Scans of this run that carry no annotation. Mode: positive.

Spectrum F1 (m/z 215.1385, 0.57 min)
215.1424, int 100
213.1122, int 7
203.9158, int 12
197.0970, int 6
195.1121, int 6
191.0137, int 8
190.9845, int 9
186.9230, int 8
179.1118, int 5
175.9367, int 7
174.9804, int 10
172.0770, int 8
155.8992, int 6
146.9731, int 10
133.9279, int 5
132.9576, int 7
129.9100, int 18
127.1161, int 6
117.0712, int 6
116.0705, int 93
112.9751, int 8
111.0796, int 7

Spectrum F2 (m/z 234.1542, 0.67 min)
217.0917, int 17
215.1386, int 93
206.0033, int 9
187.1439, int 100
186.9187, int 18
170.1206, int 15
169.1297, int 12
168.1442, int 9
157.0345, int 10
155.0924, int 10
141.1379, int 13
133.1051, int 10
132.1008, int 85
125.0260, int 19
120.9883, int 14
120.0831, int 31
90.9762, int 19
86.0985, int 46
75.0626, int 17

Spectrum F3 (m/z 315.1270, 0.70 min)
309.9927, int 3
291.0240, int 4
249.1545, int 2
244.9671, int 3
239.0780, int 2
235.9734, int 3
225.9814, int 2
217.0804, int 3
211.1457, int 2
203.1035, int 5
192.0386, int 3
188.0238, int 3
169.0104, int 3
151.0630, int 4
150.0671, int 11
149.0611, int 100
144.1117, int 4
124.9494, int 4
107.0797, int 3
106.0393, int 3
105.0336, int 10
77.0375, int 2

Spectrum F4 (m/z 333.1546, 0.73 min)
316.1275, int 12
315.3591, int 4
313.9026, int 6
299.0880, int 4
286.8693, int 4
284.2198, int 5
284.0938, int 4
235.9545, int 4
222.9425, int 3
214.9156, int 4
203.0167, int 4
202.1014, int 5
185.1678, int 3
183.1121, int 4
159.0954, int 5
150.0639, int 10
149.0605, int 100
144.0933, int 4
130.0440, int 4
123.0590, int 8
105.0371, int 5
84.0722, int 5

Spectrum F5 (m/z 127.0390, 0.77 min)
127.0387, int 100
125.0266, int 4
120.9994, int 3
102.9742, int 10
98.9840, int 2
98.0586, int 2
84.9598, int 11

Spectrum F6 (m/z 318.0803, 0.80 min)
313.0751, int 33
303.1001, int 17
297.0564, int 8
295.0630, int 31
291.0619, int 9
290.0597, int 27
289.8520, int 11
287.0481, int 10
273.0009, int 8
272.0475, int 100
256.1482, int 10
254.0375, int 9
217.0472, int 10
205.9417, int 8
194.0551, int 8
189.9689, int 10
172.0403, int 10
159.0910, int 17
150.0624, int 28
149.0614, int 33
140.0727, int 9
135.9404, int 17

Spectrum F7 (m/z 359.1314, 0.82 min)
356.0747, int 31
350.0258, int 9
328.3658, int 12
319.0189, int 11
297.8049, int 9
279.2322, int 9
274.0060, int 9
258.0685, int 9
258.0319, int 10
217.0157, int 11
215.1427, int 14
203.0873, int 9
182.1110, int 9
180.0662, int 10
180.0372, int 12
163.0757, int 45
155.9781, int 9
154.0358, int 11
149.0654, int 11
128.0712, int 9
84.0904, int 11
83.0858, int 100

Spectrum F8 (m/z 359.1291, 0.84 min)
357.2664, int 7
357.0730, int 7
356.0829, int 6
338.0611, int 8
318.0290, int 8
313.0710, int 7
305.1483, int 8
304.1190, int 8
293.0253, int 11
291.0188, int 6
269.9412, int 7
269.9178, int 6
198.0739, int 8
189.0237, int 6
188.9876, int 7
180.0636, int 29
172.0226, int 9
163.0776, int 34
149.0616, int 11
116.0760, int 6
84.0872, int 10
83.0855, int 100

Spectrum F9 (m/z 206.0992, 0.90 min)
189.0738, int 9
188.0702, int 100
170.0606, int 5
160.0948, int 2
159.0908, int 8
147.0634, int 3
146.0602, int 33
144.0796, int 10
143.0737, int 4
132.0814, int 4
130.0644, int 2
118.0651, int 12

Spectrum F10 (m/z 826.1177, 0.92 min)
715.6313, int 6
707.1995, int 8
656.0859, int 9
652.1985, int 6
622.9717, int 6
622.0304, int 100
540.0150, int 7
537.0463, int 7
523.0012, int 8
507.2597, int 7
506.2193, int 7
448.4627, int 7
443.1980, int 6
413.9807, int 7
289.9452, int 7
248.9734, int 7
247.9373, int 6
205.1330, int 6
205.0966, int 12
204.0320, int 7
203.0509, int 7
188.0709, int 17

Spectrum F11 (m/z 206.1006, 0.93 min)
189.0741, int 11
188.0709, int 100
170.0592, int 5
159.0909, int 9
147.0636, int 3
146.0605, int 30
144.0800, int 10
143.0739, int 6
142.0645, int 4
132.0807, int 7
118.0641, int 8
115.0546, int 2

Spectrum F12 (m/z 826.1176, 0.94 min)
644.0196, int 15
636.0090, int 6
623.0498, int 8
622.0305, int 100
615.0302, int 12
606.3082, int 7
556.9750, int 6
540.1412, int 7
540.0101, int 8
514.8156, int 6
514.0706, int 7
502.6793, int 6
477.9882, int 7
412.4648, int 6
412.1966, int 8
393.9806, int 8
365.1142, int 8
362.9878, int 7
205.0972, int 32
188.0719, int 44
170.0582, int 7
165.0002, int 6

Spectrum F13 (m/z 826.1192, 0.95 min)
718.2513, int 7
708.4889, int 6
628.4007, int 8
623.0331, int 17
622.0298, int 100
558.0093, int 7
555.0097, int 9
540.0056, int 6
475.9955, int 7
465.4725, int 6
452.1865, int 6
400.8540, int 6
371.8924, int 6
348.8529, int 6
247.9306, int 7
245.9395, int 6
205.0970, int 28
204.0577, int 6
188.0701, int 11
146.0603, int 7
144.0816, int 8
142.0536, int 6

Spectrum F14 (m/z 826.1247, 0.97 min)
784.0710, int 6
762.9835, int 6
709.7175, int 8
654.5221, int 6
645.2084, int 6
624.0303, int 9
623.0278, int 10
622.2375, int 7
622.0283, int 100
621.9719, int 12
540.0100, int 15
434.0149, int 7
393.9640, int 11
331.9537, int 13
269.9328, int 14
247.9316, int 7
209.0819, int 6
205.0978, int 49
195.1111, int 6
189.0735, int 7
188.0717, int 33
159.0957, int 6

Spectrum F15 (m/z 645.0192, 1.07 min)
625.7391, int 55
625.1732, int 55
578.9171, int 50
563.3257, int 77
558.4106, int 66
507.8853, int 57
492.3343, int 57
481.1564, int 64
468.9687, int 57
466.3593, int 59
453.7549, int 57
426.4253, int 59
393.8813, int 61
365.7301, int 100
364.6924, int 52
310.9595, int 57
279.0745, int 75
252.9162, int 48
230.9812, int 57
224.8935, int 77
223.0682, int 57
136.0903, int 55

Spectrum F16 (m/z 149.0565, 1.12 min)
149.0592, int 100
138.0334, int 7
132.0028, int 7
130.0128, int 6
129.9571, int 8
124.0182, int 6
122.0169, int 7
120.0805, int 7
105.0336, int 27
100.0712, int 6
97.0086, int 9
95.0493, int 6
84.9614, int 7
76.0438, int 8

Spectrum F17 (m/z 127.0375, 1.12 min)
127.0399, int 100
124.0332, int 4
110.0189, int 3
84.9595, int 15
82.0662, int 5

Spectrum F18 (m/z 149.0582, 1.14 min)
149.0596, int 100
130.0877, int 4
130.0335, int 8
122.0254, int 6
106.0369, int 5
105.0329, int 26
97.0084, int 6

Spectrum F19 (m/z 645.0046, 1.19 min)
645.0122, int 100
641.4739, int 27
622.0496, int 74
608.1133, int 35
545.0446, int 24
523.1760, int 21
520.8828, int 37
513.2231, int 22
473.8755, int 24
448.4258, int 24
434.0110, int 19
426.9211, int 30
420.8929, int 19
420.7328, int 34
389.2618, int 22
384.9835, int 30
368.3781, int 26
337.2023, int 26
337.1079, int 24
242.9986, int 19
127.0713, int 22
127.0373, int 30

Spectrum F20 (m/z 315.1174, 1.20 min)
315.1164, int 4
285.0512, int 3
272.0135, int 3
264.1159, int 2
261.8663, int 3
249.0646, int 3
247.2428, int 3
242.9915, int 3
240.1498, int 2
212.9462, int 4
204.9374, int 3
199.1573, int 5
185.0479, int 2
177.9979, int 3
177.0191, int 3
171.1412, int 3
150.0643, int 18
149.0601, int 100
149.0132, int 5
117.0708, int 3
116.0695, int 3
105.0337, int 15

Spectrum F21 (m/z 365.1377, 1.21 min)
365.1400, int 100
358.8108, int 10
355.2054, int 7
341.0925, int 9
337.2004, int 9
337.1657, int 10
316.9421, int 9
307.0846, int 10
303.3026, int 7
259.9940, int 8
259.9478, int 10
251.0486, int 7
248.0736, int 8
246.9579, int 7
243.0279, int 8
222.8550, int 8
215.0207, int 8
210.8620, int 8
185.0069, int 9
165.0294, int 10
147.0325, int 8
120.0851, int 9

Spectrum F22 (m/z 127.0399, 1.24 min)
127.0396, int 100
120.9810, int 2
108.0423, int 8
102.9697, int 17
84.9600, int 26

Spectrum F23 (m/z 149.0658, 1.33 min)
147.0433, int 100
139.0162, int 67
130.0058, int 62
122.0181, int 71
116.9688, int 83
105.0368, int 94
105.0203, int 54
104.0234, int 56
99.0433, int 67
95.0525, int 60

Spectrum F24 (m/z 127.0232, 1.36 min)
120.9771, int 12
109.0918, int 12
102.9706, int 59
84.9586, int 100
84.0452, int 12

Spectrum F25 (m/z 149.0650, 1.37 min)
142.0264, int 21
133.0007, int 25
132.0008, int 38
105.0335, int 100
103.0569, int 34
88.0164, int 22

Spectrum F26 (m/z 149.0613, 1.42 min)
149.0592, int 100
132.0033, int 3
131.9783, int 2
131.0196, int 5
129.0233, int 4
125.0425, int 5
122.0186, int 2
105.0328, int 12
104.0082, int 3
102.0525, int 2
97.9870, int 2
80.9931, int 3

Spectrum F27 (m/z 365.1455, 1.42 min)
363.2636, int 90
363.2001, int 94
361.1819, int 90
355.2178, int 65
306.0645, int 77
304.9185, int 52
291.1281, int 55
281.0849, int 65
268.8693, int 65
264.9152, int 68
252.8914, int 58
193.9957, int 68
188.0688, int 58
167.0863, int 100
151.0965, int 94
133.0451, int 81
85.0271, int 87

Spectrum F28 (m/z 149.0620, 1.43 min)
149.0595, int 100
138.0021, int 10
134.0067, int 4
132.0069, int 7
130.9633, int 3
130.0513, int 6
130.0072, int 4
126.9762, int 3
121.0907, int 5
106.0389, int 5
106.0242, int 3
105.0344, int 28
105.0096, int 4
104.0106, int 4
95.0488, int 6

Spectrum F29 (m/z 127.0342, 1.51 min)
120.9807, int 35
109.0276, int 52
98.9866, int 67
84.9599, int 100
84.9312, int 39
84.0437, int 50

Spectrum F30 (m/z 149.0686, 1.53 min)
122.0192, int 22
107.0361, int 25
106.0498, int 15
105.0352, int 100
89.0116, int 21
84.9578, int 14

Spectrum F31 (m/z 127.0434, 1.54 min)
122.9740, int 13
113.9611, int 14
109.0616, int 15
109.0259, int 20
102.9701, int 11
84.9592, int 100
82.0668, int 13
81.0336, int 15
78.0048, int 12

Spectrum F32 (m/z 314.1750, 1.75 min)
311.3743, int 3
308.9169, int 3
284.1033, int 2
281.0107, int 3
277.9695, int 2
267.0795, int 2
266.0914, int 4
245.0711, int 2
243.0244, int 3
223.1072, int 3
216.9832, int 3
160.0612, int 3
150.0638, int 16
149.0605, int 100
116.0699, int 3
112.0764, int 6
105.0301, int 13
84.0562, int 4

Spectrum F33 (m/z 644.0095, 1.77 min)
644.0158, int 100
618.9430, int 7
610.2144, int 8
587.1168, int 10
554.4542, int 8
543.4901, int 7
535.8516, int 10
522.9783, int 10
489.9346, int 7
482.9099, int 10
479.9330, int 7
464.9401, int 7
438.4611, int 10
435.8920, int 7
423.8716, int 7
390.3558, int 17
344.9478, int 7
337.1059, int 9
289.9449, int 7
252.9532, int 11
221.9144, int 7
191.1317, int 12

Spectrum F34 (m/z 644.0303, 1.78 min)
611.4097, int 100
582.9901, int 55
510.0731, int 61
509.8264, int 57
509.2229, int 52
477.0919, int 55
461.7064, int 91
453.8424, int 57
438.8590, int 48
430.1928, int 61
381.0995, int 66
372.7520, int 55
356.9643, int 48
347.0067, int 55
342.9562, int 55
274.9335, int 55
248.9741, int 52
205.0161, int 55
200.0897, int 82
168.0429, int 80
161.0279, int 48
140.0715, int 95

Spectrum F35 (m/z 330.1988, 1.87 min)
317.1070, int 9
292.9105, int 5
284.0444, int 6
267.9946, int 8
255.1451, int 8
219.0129, int 5
215.1684, int 7
213.1601, int 8
211.1412, int 7
196.0938, int 9
183.1507, int 8
177.1088, int 9
156.0787, int 7
149.0599, int 100
116.0691, int 22
105.0229, int 7
99.0528, int 8
86.0972, int 9
84.9600, int 6
84.0432, int 8
77.0379, int 10

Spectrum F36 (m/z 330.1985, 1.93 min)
330.1973, int 53
313.1617, int 10
274.1588, int 56
274.1308, int 8
272.8051, int 8
265.1389, int 9
256.1644, int 8
255.1506, int 31
243.0119, int 9
215.1419, int 14
214.9964, int 8
212.1567, int 7
212.1299, int 9
211.1417, int 29
183.1507, int 73
156.0761, int 58
155.1474, int 10
154.0860, int 8
149.0596, int 100
126.0600, int 13
120.0789, int 28
86.0951, int 46

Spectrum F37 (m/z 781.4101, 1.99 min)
781.4100, int 100
777.3915, int 8
574.7243, int 7
553.2977, int 18
536.3027, int 7
456.2393, int 10
435.4504, int 7
405.8234, int 10
402.0446, int 6
386.3000, int 9
356.2097, int 20
355.1961, int 32
278.1501, int 9
271.1451, int 7
216.1391, int 10
215.9271, int 7
200.0667, int 7
199.1022, int 11
194.2326, int 8
187.1092, int 19
141.1002, int 7
139.0306, int 6

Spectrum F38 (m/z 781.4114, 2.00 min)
781.4094, int 100
641.9149, int 9
583.0048, int 9
554.3039, int 8
553.2956, int 21
516.1788, int 11
513.5549, int 12
472.0260, int 8
466.2074, int 7
456.2527, int 10
355.1958, int 26
310.1382, int 10
270.1508, int 13
199.1058, int 20
190.1763, int 7
187.1081, int 43
181.0972, int 11
173.0917, int 8
171.1088, int 9
169.0938, int 8
155.0831, int 9
141.1014, int 11

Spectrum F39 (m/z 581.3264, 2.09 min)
581.3276, int 17
556.7239, int 9
537.1984, int 13
517.0735, int 9
510.7395, int 10
495.6970, int 12
490.5966, int 11
486.2587, int 10
478.5031, int 14
476.4962, int 9
422.9370, int 10
398.0028, int 8
365.2237, int 10
322.3387, int 9
295.1180, int 8
268.1336, int 9
225.0885, int 9
213.1228, int 100
204.0832, int 10
141.1080, int 8
126.0546, int 9
116.0676, int 10

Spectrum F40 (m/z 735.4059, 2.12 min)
735.4044, int 100
733.3143, int 7
725.6476, int 8
682.7601, int 7
658.0808, int 7
644.0163, int 7
621.5582, int 7
587.7126, int 9
468.3279, int 9
465.2513, int 7
408.7560, int 7
386.2586, int 10
372.9925, int 8
372.1960, int 8
371.1959, int 64
334.9977, int 7
274.1445, int 13
266.1466, int 14
258.2982, int 8
199.1178, int 7
186.0754, int 8
169.0955, int 8

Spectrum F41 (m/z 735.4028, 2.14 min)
735.4001, int 100
720.2098, int 5
660.3139, int 6
644.0108, int 8
636.4937, int 5
523.4890, int 5
424.1315, int 8
391.2242, int 6
372.1989, int 28
371.1921, int 82
366.2341, int 7
365.2110, int 10
356.4332, int 6
274.1398, int 12
267.9666, int 6
266.1537, int 19
197.1326, int 7
195.1082, int 8
169.1028, int 7
141.1028, int 8
130.0677, int 6
126.0578, int 8

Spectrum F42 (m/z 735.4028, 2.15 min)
735.4054, int 100
733.3715, int 4
644.3590, int 3
619.5229, int 3
441.4066, int 5
421.2142, int 4
372.1998, int 10
371.1908, int 51
365.2143, int 8
347.1738, int 4
337.1035, int 4
326.9247, int 4
294.1797, int 5
274.1460, int 13
266.1523, int 11
204.0847, int 9
199.1068, int 3
197.1298, int 7
195.1147, int 9
169.0949, int 19
141.1023, int 9
128.0754, int 4

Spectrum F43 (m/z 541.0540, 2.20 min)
539.2889, int 5
490.2607, int 5
487.5436, int 6
476.5839, int 5
469.7730, int 5
447.8143, int 7
426.2293, int 12
423.2259, int 5
422.0380, int 5
387.8675, int 6
309.2588, int 5
273.0242, int 14
272.0358, int 21
271.9973, int 9
271.0297, int 100
242.1246, int 5
179.9659, int 5
156.0114, int 70
126.0555, int 5
116.0286, int 5
108.0476, int 9
106.0564, int 6

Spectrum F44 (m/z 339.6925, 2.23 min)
338.1071, int 100
337.1040, int 23
330.1710, int 8
314.1639, int 7
310.8852, int 7
300.1940, int 7
298.1150, int 9
296.1610, int 12
272.0348, int 6
265.2175, int 11
232.2552, int 7
223.0270, int 7
220.0199, int 8
217.1201, int 11
206.9407, int 8
187.0389, int 10
169.0934, int 7
169.0624, int 7
163.0771, int 7
141.0994, int 6
136.0773, int 6
123.0774, int 6

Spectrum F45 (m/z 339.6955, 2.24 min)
338.1078, int 100
338.0740, int 18
337.1082, int 25
332.0993, int 7
330.7179, int 5
321.0551, int 5
314.1669, int 6
309.0498, int 5
299.2580, int 6
295.2348, int 6
266.2290, int 5
266.1439, int 9
255.0850, int 6
247.0153, int 6
246.1924, int 5
239.1191, int 6
217.1207, int 6
215.1417, int 6
179.9980, int 7
178.0548, int 6
144.9972, int 7
141.0747, int 5

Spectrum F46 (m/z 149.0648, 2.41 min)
137.0579, int 40
132.0531, int 35
131.9988, int 48
105.0378, int 100
78.9965, int 60
78.9470, int 52

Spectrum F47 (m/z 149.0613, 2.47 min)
149.0592, int 100
135.0048, int 6
132.8693, int 7
132.0081, int 5
105.0331, int 37
100.0779, int 8

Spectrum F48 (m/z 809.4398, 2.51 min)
809.4493, int 100
746.6469, int 11
718.6217, int 10
717.9743, int 10
663.1310, int 9
581.3307, int 33
550.0079, int 9
481.2522, int 10
444.0068, int 9
383.2255, int 22
369.1981, int 10
367.1972, int 32
359.3537, int 10
278.1509, int 14
270.1450, int 11
229.1180, int 12
215.1388, int 84
206.9653, int 9
199.1097, int 19
181.0974, int 18
171.1132, int 14
149.9131, int 10

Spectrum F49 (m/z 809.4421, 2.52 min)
809.4397, int 100
792.4607, int 8
677.9808, int 8
581.3305, int 26
558.8786, int 7
484.2772, int 7
384.2339, int 14
383.2280, int 11
371.1924, int 9
367.1911, int 23
363.1639, int 8
278.1446, int 9
229.1180, int 12
215.1394, int 71
200.1175, int 10
199.1090, int 30
181.1044, int 12
171.1140, int 12
169.0931, int 10
169.0749, int 10
141.1010, int 10
99.1380, int 10

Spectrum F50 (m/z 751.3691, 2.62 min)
748.4302, int 10
725.7759, int 12
661.8461, int 11
608.0462, int 12
589.3151, int 10
545.2949, int 33
508.6151, int 13
498.0969, int 11
432.5144, int 9
367.1417, int 11
366.1371, int 100
314.1759, int 11
229.1415, int 9
204.0882, int 45
186.0775, int 13
181.0982, int 22
172.0887, int 11
169.0687, int 13
168.0657, int 46
140.0709, int 20
138.0574, int 70
126.0581, int 21

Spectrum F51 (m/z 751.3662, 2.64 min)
738.3348, int 9
675.7783, int 9
670.8391, int 8
670.3546, int 9
650.0422, int 8
625.4256, int 10
622.0102, int 7
575.0018, int 8
545.2903, int 36
537.9454, int 7
506.4973, int 7
386.8609, int 9
367.1502, int 16
366.1405, int 100
294.1786, int 8
204.0846, int 69
186.0775, int 10
181.0970, int 9
171.1123, int 11
168.0648, int 52
138.0568, int 50
126.0529, int 9

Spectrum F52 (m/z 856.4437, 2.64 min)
762.3946, int 9
743.9543, int 10
665.3657, int 9
665.2462, int 9
654.6465, int 11
633.9608, int 11
620.1139, int 9
569.1893, int 11
523.9395, int 11
522.9509, int 9
498.6548, int 13
458.9664, int 11
418.1295, int 15
372.2010, int 30
371.1923, int 100
365.2207, int 11
348.2078, int 13
314.1738, int 14
296.1589, int 10
173.0933, int 9
167.1091, int 9
138.0533, int 11

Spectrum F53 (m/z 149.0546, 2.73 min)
132.9274, int 14
132.0040, int 25
105.0328, int 100

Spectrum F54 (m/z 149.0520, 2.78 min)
141.0462, int 23
132.0082, int 27
130.0836, int 33
105.0315, int 100
105.0145, int 20
80.9919, int 21

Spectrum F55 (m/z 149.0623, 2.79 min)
149.0596, int 100
145.0347, int 7
130.0054, int 6
122.0203, int 17
120.0507, int 7
105.0334, int 14
77.0388, int 9

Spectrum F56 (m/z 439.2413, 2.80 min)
439.2424, int 46
437.1922, int 15
396.2308, int 14
390.0372, int 12
351.3873, int 12
341.2167, int 16
326.2421, int 22
293.2091, int 25
292.1997, int 100
283.0891, int 18
281.0609, int 14
275.9433, int 14
275.1779, int 15
274.1949, int 31
233.1695, int 12
215.1222, int 12
205.1116, int 13
204.1042, int 24
185.1648, int 14
179.0144, int 17
155.0875, int 12
147.0451, int 91

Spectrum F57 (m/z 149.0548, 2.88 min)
127.0402, int 21
126.9969, int 21
125.9883, int 29
122.0201, int 24
105.0323, int 100
95.0870, int 28

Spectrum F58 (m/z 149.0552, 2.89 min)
144.9843, int 18
140.0543, int 24
137.0260, int 21
136.0041, int 13
133.0639, int 16
131.9937, int 18
130.0088, int 17
106.0485, int 18
105.0319, int 100
92.9446, int 17
84.9542, int 17

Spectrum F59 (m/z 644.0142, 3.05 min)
644.0089, int 100
642.3998, int 18
642.0980, int 11
641.8868, int 9
556.2302, int 8
506.3721, int 8
499.0931, int 7
497.2264, int 8
487.4373, int 9
478.0943, int 8
375.9921, int 9
341.2227, int 8
339.2157, int 8
331.0912, int 9
331.0328, int 8
327.1965, int 8
297.9331, int 11
271.1445, int 9
267.1227, int 10
235.1174, int 9
211.0924, int 9
130.0654, int 9

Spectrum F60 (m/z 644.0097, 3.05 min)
644.0118, int 100
641.8845, int 17
597.7471, int 8
585.2942, int 9
585.1440, int 8
582.4893, int 11
574.4328, int 11
565.2245, int 9
535.1675, int 9
532.8719, int 11
506.2976, int 9
505.0328, int 8
495.9476, int 8
492.0383, int 10
465.7242, int 10
398.9852, int 10
326.1788, int 9
314.1866, int 8
267.9790, int 8
232.0748, int 10
186.0766, int 9
140.0665, int 8

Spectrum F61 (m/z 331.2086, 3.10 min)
331.2053, int 80
329.1981, int 21
311.1884, int 6
289.0616, int 6
287.0186, int 6
281.0613, int 8
263.0116, int 6
262.1397, int 8
254.0988, int 9
253.1986, int 9
239.0695, int 7
215.0214, int 7
212.9946, int 8
204.9326, int 6
197.1199, int 7
180.0782, int 6
156.0557, int 7
150.0581, int 12
149.0614, int 100
142.1271, int 8
105.0375, int 15
86.0981, int 11

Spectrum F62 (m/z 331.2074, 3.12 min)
331.2103, int 100
329.1924, int 25
323.1098, int 8
313.2172, int 7
293.0838, int 7
290.0987, int 11
290.0789, int 7
264.0681, int 8
251.0694, int 6
250.0773, int 7
248.8755, int 7
243.0705, int 8
233.1242, int 7
233.0819, int 7
225.0096, int 8
197.0137, int 12
185.1142, int 7
158.9649, int 6
149.0598, int 100
112.9912, int 6
105.0319, int 11
81.0313, int 7

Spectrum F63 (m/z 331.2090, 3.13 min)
331.2075, int 100
329.1931, int 17
329.1052, int 3
314.7533, int 4
283.0897, int 3
272.1107, int 4
260.9160, int 3
255.2357, int 4
249.0138, int 3
246.1096, int 5
242.0995, int 3
241.1059, int 4
239.0347, int 3
233.1383, int 3
195.0984, int 6
193.1772, int 4
173.0584, int 3
165.0506, int 3
150.0945, int 4
149.0598, int 41
136.0773, int 3
117.9953, int 4

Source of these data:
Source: Homo sapiens
Acquired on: impact
Run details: time: day 2; extract: ethanol-water (9:1); clinical group: healthy; method: C18 reverse phase, ESI positive, Maxis Impact HD; material: feces
Dataset: Malawi Legume Study
Tags: Stool, metabolomics
Accession: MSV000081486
